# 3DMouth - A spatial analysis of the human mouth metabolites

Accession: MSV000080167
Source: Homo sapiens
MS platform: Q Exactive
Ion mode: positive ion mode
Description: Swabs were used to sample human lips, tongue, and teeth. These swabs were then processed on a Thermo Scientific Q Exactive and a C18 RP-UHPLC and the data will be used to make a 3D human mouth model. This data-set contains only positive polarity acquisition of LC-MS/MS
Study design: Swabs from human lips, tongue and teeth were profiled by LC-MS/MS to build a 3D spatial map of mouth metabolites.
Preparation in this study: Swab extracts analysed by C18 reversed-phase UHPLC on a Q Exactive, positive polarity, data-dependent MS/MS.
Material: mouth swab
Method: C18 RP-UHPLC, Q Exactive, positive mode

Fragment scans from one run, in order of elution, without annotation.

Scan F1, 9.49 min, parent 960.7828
309.2785 100
310.2818 22
103.0757 12
298.3516 4
309.2284 3
95.0869 3
89.0611 3
83.0868 3
147.1035 3
97.1026 3
81.0713 3
960.7884 3
109.1024 1
121.1026 1
311.2889 1

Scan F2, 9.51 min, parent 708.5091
495.2652 100
439.2030 59
607.3911 47
496.2690 45
551.3272 42
663.4531 33
311.2943 33
383.1409 29
309.2785 29
552.3311 24
664.4553 24
608.3953 23
440.2062 19
327.0831 11
384.1512 10
497.2811 8
553.3444 4
89.0609 4
609.4000 3
103.0763 3
665.4675 3
133.0866 3
441.2133 2
593.1558 2
592.3107 2
147.1028 2
97.1030 2
366.0666 2

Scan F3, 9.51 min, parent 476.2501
200.2371 100
155.0703 51
433.2066 44
201.2408 23
434.2099 14
173.0835 13
217.1104 10
389.1840 6
111.0447 5
90.9780 3
85.0773 3
130.1602 2
287.0180 2
156.0745 2
87.0929 2
83.0507 2
406.1195 2
336.2986 2
287.0504 2
209.0723 2
91.9287 2
135.9568 2

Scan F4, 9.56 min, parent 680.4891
495.2650 100
551.3280 57
439.2028 51
607.3919 44
496.2682 37
663.4524 28
552.3322 28
383.1404 27
608.3935 23
664.4567 18
440.2061 17
327.0777 10
384.1485 5
495.1996 4
551.2479 3
496.2012 3
103.0763 2
497.2749 2
575.6454 2
337.1344 2
580.9901 2
290.9164 1
214.7691 1

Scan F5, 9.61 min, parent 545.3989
200.2372 100
270.3154 17
201.2404 16
85.0774 4
112.0882 3
116.1443 2
113.0723 2
271.3223 2
114.1037 1
155.0721 1

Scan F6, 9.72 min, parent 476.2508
200.2372 100
98.9846 70
433.2069 35
155.0703 34
201.2436 23
173.0832 9
434.2116 9
389.1885 5
217.1100 5
111.0459 5
201.2229 2
156.0754 2
130.1602 2
116.9959 2
85.0773 2
261.1385 2
389.1368 1
87.0929 1
351.2202 1
113.1343 1
90.9779 1
168.9824 1
83.0505 1

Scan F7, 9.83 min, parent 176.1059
135.0791 100
176.1057 63
134.0713 52
82.0531 35
95.0608 23
94.0530 17
136.0858 12
108.0685 10
161.0820 9
93.0452 9
153.0896 7
120.0558 7
137.0821 5
122.0714 5
136.0741 5
110.0716 5
149.0822 4
83.0609 4
109.0767 3
96.0691 3
97.0765 3
108.0565 3
148.0868 3
107.0606 3
81.0452 3
109.0400 3
137.0946 3
150.1025 3

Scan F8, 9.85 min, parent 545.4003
200.2372 100
270.3152 17
201.2406 16
112.0885 4
271.3231 3
200.2118 3
114.1041 3
85.0775 3
116.1448 2

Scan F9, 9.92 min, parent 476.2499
200.2372 100
155.0701 26
201.2405 23
433.2068 18
98.9848 6
173.0834 6
389.1870 4
200.2109 4
217.1101 4
85.0773 4
434.2160 3
111.0449 2
130.1603 2
116.1442 2
156.0756 2
83.0502 1
87.0928 1

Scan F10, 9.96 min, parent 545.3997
200.2372 100
201.2406 16
270.3152 15
271.3185 4
114.1041 3
116.1446 2
112.0885 2

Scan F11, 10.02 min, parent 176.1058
135.0791 100
176.1057 67
134.0713 50
82.0531 35
95.0608 23
94.0530 15
136.0857 11
108.0685 10
161.0821 9
93.0452 8
153.0896 7
120.0558 7
137.0822 5
122.0715 5
110.0716 5
83.0610 4
136.0741 4
149.0823 4
97.0765 3
109.0767 3
96.0689 3
148.0869 3
108.0566 3
107.0607 3
137.0945 3
150.1025 3
81.0453 3
160.0867 2

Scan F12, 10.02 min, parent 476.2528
200.2371 100
155.0703 25
201.2408 22
433.2068 15
217.1102 5
173.0835 4
434.2180 3
85.0773 3
116.1449 3
130.1600 3
389.1867 2
111.0455 2
156.0753 2
98.9855 1

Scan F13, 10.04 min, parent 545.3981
200.2371 100
270.3150 18
201.2407 15
271.3235 4
112.0883 2
116.1453 2
85.0774 2
114.1040 2

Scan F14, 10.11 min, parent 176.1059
135.0791 100
176.1058 65
134.0714 57
82.0531 34
95.0609 23
94.0530 18
136.0857 12
161.0820 10
108.0685 10
93.0452 9
153.0896 7
120.0558 7
122.0715 5
110.0716 5
136.0741 5
137.0822 5
83.0610 4
149.0823 4
97.0765 4
109.0769 3
107.0608 3
137.0947 3
81.0453 3
148.0868 3
96.0691 3
108.0567 3
109.0400 3
150.1026 2

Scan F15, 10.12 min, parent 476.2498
200.2371 100
201.2408 24
433.2065 23
155.0703 23
173.0833 7
217.1068 6
434.2087 6
200.2108 4
111.0454 4
389.1848 2
130.1599 2
85.0772 2
202.2452 1
116.1450 1
434.1598 1
98.9852 1
156.0746 1

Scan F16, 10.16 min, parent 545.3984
200.2371 100
270.3152 15
201.2407 13
271.3198 3
112.0883 2
114.1042 2
116.1450 2
85.0774 1

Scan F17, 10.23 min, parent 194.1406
136.0886 100
194.1432 96
112.0872 95
111.0919 86
177.1160 75
153.1155 64
110.0716 64
151.0997 53
152.1202 52
83.0618 46
85.0766 46
97.0764 45
138.1024 42
109.0776 41
124.0886 39
149.0842 37
150.1046 34
95.0608 33
137.1091 32
178.1364 30
114.1028 26
122.0716 25
98.0728 24
152.0950 23
179.1316 23
126.1027 22
123.0680 22
125.0839 22

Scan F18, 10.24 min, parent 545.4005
200.2371 100
201.2406 15
270.3153 15
271.3228 4
114.1042 4
200.2118 3
116.1451 2
112.0884 2
85.0770 1

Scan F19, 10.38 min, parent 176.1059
135.0791 100
176.1057 63
134.0713 56
82.0531 36
95.0608 23
94.0530 18
136.0856 10
108.0685 10
161.0820 10
93.0452 8
153.0894 7
120.0557 7
83.0609 4
122.0714 4
136.0740 4
137.0820 4
110.0715 4
149.0821 3
109.0768 3
148.0867 3
96.0690 3
97.0766 3
81.0453 2
109.0400 2
107.0607 2
137.0943 2
108.0568 2
150.1025 2

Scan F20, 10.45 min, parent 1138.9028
311.2939 100
309.2786 80
103.0757 26
312.2971 18
310.2826 16
95.0869 6
311.2617 5
147.1032 5
89.0606 4
81.0709 3
133.0870 3
97.1022 2
85.1024 2
283.2672 2
109.1022 2
95.0171 2
83.0865 2
121.1020 2
353.3083 2
1081.0676 2
944.6026 2
898.8719 2
407.2287 1
340.9207 1
366.2452 1
443.4163 1

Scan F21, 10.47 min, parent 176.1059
135.0791 100
176.1057 60
134.0713 59
82.0531 31
95.0608 22
94.0530 18
136.0859 13
108.0685 10
161.0820 9
93.0451 9
120.0557 7
153.0895 7
136.0742 6
122.0714 5
137.0820 5
149.0822 4
83.0609 4
110.0716 4
109.0767 4
97.0765 4
107.0606 4
81.0453 3
137.0944 3
148.0868 3
96.0691 3
108.0566 3
150.1026 3
160.0866 3

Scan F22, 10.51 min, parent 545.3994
200.2371 100
201.2406 17
270.3152 17
114.1040 4
112.0882 3
200.2109 3
271.3235 3
116.1445 1

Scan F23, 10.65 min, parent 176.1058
135.0791 100
176.1057 66
134.0713 52
82.0531 32
95.0608 21
94.0530 16
136.0857 13
108.0685 9
161.0820 9
93.0452 8
153.0895 8
120.0558 6
137.0821 6
110.0716 5
122.0714 5
136.0740 5
83.0609 4
149.0822 4
109.0767 3
148.0868 3
97.0765 3
137.0944 3
96.0690 3
107.0607 3
108.0566 3
150.1024 3
160.0866 3
109.0399 3

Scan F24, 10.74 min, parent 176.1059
135.0791 100
176.1057 62
134.0713 58
82.0531 37
95.0608 25
94.0530 18
136.0859 16
161.0819 10
93.0452 10
108.0685 9
120.0557 8
153.0895 7
137.0821 7
122.0714 7
136.0741 7
110.0716 5
83.0609 5
149.0821 4
109.0767 4
97.0765 4
108.0564 4
137.0944 4
148.0868 3
96.0690 3
81.0453 3
107.0607 3
150.1023 3
109.0400 3

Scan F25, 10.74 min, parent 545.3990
200.2371 100
201.2405 15
270.3152 14
271.3184 4
116.1450 2
112.0885 2
114.1040 2

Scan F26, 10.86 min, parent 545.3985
200.2407 100
270.3205 18
201.2440 14
271.3189 4
116.1453 3
90.9782 2
270.2888 1

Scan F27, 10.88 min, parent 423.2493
189.0056 100
359.2089 80
174.9901 69
377.2193 64
173.0110 53
177.0058 47
116.9722 40
203.0216 37
191.0038 34
395.2285 34
361.2115 31
341.1977 27
158.9952 26
131.0001 25
185.0107 25
145.0159 23
187.0291 23
116.9862 21
181.0552 20
199.0289 20
191.0232 19
360.2191 19
378.2292 19
176.9881 18
343.2018 17
195.0706 16
157.0177 15
379.2229 14

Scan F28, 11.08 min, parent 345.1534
345.1516 100
155.0723 12
84.9611 9
173.0826 4
308.8139 4
217.1095 3
294.8867 3
308.8549 3
253.8843 3
208.8867 3
226.8948 3
232.9301 3
113.9650 3
276.8746 2
336.8080 2
250.9439 2
111.0453 2
155.0996 2
263.8541 2
238.9194 2
234.8745 2
152.8066 2

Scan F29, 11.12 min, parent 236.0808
213.9225 100
236.0803 40
155.0703 34
201.9257 25
203.9383 21
169.9328 20
231.9367 17
183.9119 16
214.0860 16
219.9332 13
163.0300 13
193.0976 11
173.0833 8
84.9610 7
113.9653 7
111.0456 7
214.9261 7
181.0648 6
217.1098 6
228.9118 6
155.9767 5
131.9758 5
181.0403 5
129.0561 5
83.0503 5
159.0685 4
226.8972 3
185.9296 3

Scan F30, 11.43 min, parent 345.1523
345.1520 100
155.0724 20
173.0831 5
322.8660 5
84.9610 4
217.1091 4
114.0930 4
324.6803 3
176.1284 3

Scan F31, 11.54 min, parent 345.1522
345.1517 100
155.0722 12
322.8667 12
294.8717 5
173.0825 3
178.9606 3
207.8954 3
301.7481 3
294.8334 3
84.9611 3
251.8826 3
113.9657 2

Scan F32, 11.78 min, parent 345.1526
345.1517 100
322.8691 12
155.0719 9
309.8586 8
173.0828 3
111.0454 2
321.8312 2
84.9610 2
266.8724 2
147.9787 2
91.0124 2
91.0183 2

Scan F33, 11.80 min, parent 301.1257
301.1254 100
251.8862 27
224.9016 20
206.8906 15
277.8694 14
268.8537 7
254.8512 6
278.8754 5
87.0450 5
269.8546 5
251.8467 4
213.9069 4
155.0721 4
279.8837 4
267.8541 4
219.8765 4
195.8978 4
114.0922 4
155.9776 3
203.9262 3
123.8862 3

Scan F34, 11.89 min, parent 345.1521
345.1517 100
322.8689 11
155.0715 7
294.8707 5
309.8581 5
173.0824 5
111.0453 4
338.7699 3
191.9115 2
131.1308 2

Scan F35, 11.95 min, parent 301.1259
301.1253 100
251.8850 23
224.9011 17
254.8518 6
277.8673 5
155.0715 5
278.8750 5
272.8633 5
84.9611 5
226.8963 4
267.8991 4
269.8526 4
256.8551 3
195.8974 3
104.9019 3
84.9957 3
